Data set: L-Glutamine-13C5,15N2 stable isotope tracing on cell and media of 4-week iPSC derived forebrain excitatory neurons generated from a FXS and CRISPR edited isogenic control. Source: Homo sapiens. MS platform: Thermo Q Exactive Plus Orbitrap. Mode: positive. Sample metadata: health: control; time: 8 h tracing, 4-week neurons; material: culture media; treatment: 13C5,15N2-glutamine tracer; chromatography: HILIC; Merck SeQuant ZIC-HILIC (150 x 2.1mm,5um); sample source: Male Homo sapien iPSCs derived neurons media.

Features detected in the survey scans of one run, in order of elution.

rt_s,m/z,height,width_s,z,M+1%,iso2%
419,208.170,6.5e4,19,-,-,-
419,198.983,6.1e4,9,-,-,-
419,154.123,6.0e4,104,-,-,-
419,165.102,6.0e4,14,-,-,-
419,406.985,5.9e4,17,-,-,-
419,141.051,5.4e4,28,-,-,-
419,290.269,5.1e4,35,-,-,-
419,280.169,5.0e4,10,-,-,-
419,393.297,4.8e4,22,-,-,-
419,88.087,4.3e4,13,-,-,-
419,178.159,3.6e4,12,-,-,-
421,203.053,4.7e5,16,-,-,-
421,101.108,2.6e5,33,-,-,-
421,129.139,2.2e5,90,-,-,-
421,103.039,8.4e4,20,-,-,-
421,274.187,7.8e4,16,-,-,-
421,371.113,6.3e4,12,-,-,-
421,284.961,5.6e4,16,-,-,-
421,184.133,5.5e4,23,-,-,-
421,181.097,5.5e4,112,-,-,-
421,343.161,5.3e4,13,-,-,-
421,186.112,5.1e4,43,-,-,-
421,192.979,4.8e4,7,-,-,-
421,316.188,4.6e4,10,-,-,-
421,152.107,4.0e4,12,-,-,-
421,168.102,3.8e4,14,-,-,-
421,324.217,3.6e4,13,-,-,-
421,158.093,3.3e4,6,-,-,-
422,162.099,1.4e5,9,-,-,-
422,276.066,8.6e4,10,-,-,-
422,241.184,5.2e4,9,-,-,-
422,185.128,3.1e4,17,-,-,-
424,284.197,2.2e5,13,-,-,-
424,428.275,1.5e5,97,-,-,-
424,183.149,1.5e5,26,-,-,-
424,292.036,6.9e4,12,-,-,-
424,175.108,4.5e4,16,-,-,-
425,210.017,3.8e5,12,-,-,-
425,247.129,8.5e4,17,-,-,-
425,225.991,7.8e4,10,-,-,-
425,124.898,4.9e4,17,-,-,-
425,123.080,4.5e4,9,-,-,-
427,385.129,3.5e5,9,-,-,-
427,97.040,1.2e5,19,-,-,-
427,204.009,1.1e5,12,-,-,-
427,121.975,6.8e4,13,-,-,-
427,147.022,6.7e4,12,-,-,-
427,166.046,6.7e4,51,-,-,-
427,234.185,6.3e4,55,-,-,-
427,91.095,4.8e4,26,-,-,-
427,228.123,4.7e4,27,-,-,-
427,325.052,4.0e4,9,-,-,-
427,138.907,3.5e4,10,-,-,-
428,267.174,4.3e5,72,1,17,-
428,143.154,1.0e5,124,-,-,-
428,186.160,7.3e4,70,-,-,-
428,167.050,7.0e4,10,-,-,-
428,94.046,6.1e4,13,-,-,-
428,171.070,5.5e4,12,-,-,-
428,226.180,5.3e4,9,-,-,-
428,126.895,5.1e4,10,-,-,-
428,398.232,4.2e4,19,-,-,-
428,209.139,4.1e4,12,-,-,-
428,221.074,3.9e4,20,-,-,-
428,123.117,3.8e4,14,-,-,-
430,269.040,2.5e5,10,-,-,-
430,143.045,1.8e5,9,-,-,-
430,74.024,1.5e5,12,-,-,-
430,291.021,1.4e5,10,-,-,-
430,75.027,8.7e4,12,-,-,-
430,269.211,7.0e4,54,-,-,-
430,383.218,7.0e4,35,-,-,-
430,172.067,6.5e4,9,-,-,-
430,406.132,5.1e4,7,-,-,-
430,200.237,4.8e4,20,-,-,-
430,178.108,3.8e4,17,-,-,-
431,240.109,8.2e4,17,-,-,-
431,215.095,8.1e4,22,-,-,-
431,212.079,5.3e4,17,-,-,-
431,365.207,5.2e4,43,-,-,-
431,141.007,3.9e4,20,-,-,-
431,228.171,3.8e4,14,-,-,-
431,153.077,3.7e4,14,-,-,-
432,102.128,4.3e5,29,-,-,-
432,223.119,3.9e5,137,-,-,-
432,214.099,1.9e5,23,-,-,-
432,127.050,1.7e5,16,-,-,-
432,98.985,1.1e5,10,-,-,-
432,180.087,1.0e5,25,-,-,-
432,140.038,9.2e4,30,-,-,-
432,203.103,8.1e4,17,-,-,-
432,222.098,7.4e4,23,-,-,-
432,140.011,7.0e4,14,-,-,-
432,292.115,6.5e4,7,-,-,-
432,236.164,5.1e4,104,-,-,-
432,74.095,4.4e4,27,-,-,-
432,156.954,4.4e4,6,-,-,-
432,216.123,4.1e4,17,-,-,-
432,170.129,3.8e4,9,-,-,-
434,276.144,4.3e5,14,1,13,-
